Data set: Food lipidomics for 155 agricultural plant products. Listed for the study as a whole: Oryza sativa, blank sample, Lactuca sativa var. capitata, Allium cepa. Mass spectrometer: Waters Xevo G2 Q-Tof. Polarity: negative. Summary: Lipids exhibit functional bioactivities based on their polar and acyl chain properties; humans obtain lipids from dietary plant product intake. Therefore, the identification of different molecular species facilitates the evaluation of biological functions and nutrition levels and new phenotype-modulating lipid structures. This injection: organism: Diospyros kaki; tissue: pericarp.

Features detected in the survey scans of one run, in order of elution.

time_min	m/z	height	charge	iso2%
9.38	195.809	3.1e2	-	-
9.38	119.947	1.8e2	-	-
9.38	204.945	1.3e2	-	-
9.39	257.817	1.9e2	-	-
9.40	322.718	2.4e2	-	-
9.40	101.935	1.8e2	-	-
9.40	320.715	4.7e2	-	-
9.40	319.230	1.5e2	-	-
9.41	159.982	1.8e2	-	-
9.41	197.805	4.4e2	-	-
9.41	146.965	4.0e2	-	-
9.41	699.495	1.9e2	-	-
9.41	102.932	1.4e2	-	-
9.41	144.064	1.0e2	-	-
9.42	116.928	1.0e2	-	-
9.42	195.813	5.1e2	-	-
9.42	133.012	1.4e2	-	-
9.42	221.843	2.6e2	-	-
9.42	671.452	1.5e2	-	-
9.43	219.845	4.0e2	-	-
9.44	123.049	1.2e2	-	-
9.44	669.451	3.1e2	-	-
9.45	144.880	3.0e2	-	-
9.45	199.804	2.3e2	-	-
9.45	243.898	2.0e2	-	-
9.46	146.968	3.6e2	-	-
9.46	195.808	3.0e2	-	-
9.46	159.977	1.6e2	-	-
9.47	243.954	1.2e2	-	-
9.47	221.847	2.7e2	-	-
9.47	187.943	1.6e2	-	-
9.47	219.843	2.8e2	-	-
9.48	671.454	2.8e2	-	-
9.48	974.809	1.7e2	-	-
9.48	226.901	1.4e2	-	-
9.49	137.030	2.3e2	-	-
9.49	162.844	1.7e2	-	-
9.49	243.950	1.3e2	-	-
9.49	124.049	1.1e2	-	-
9.49	101.935	1.9e2	-	-
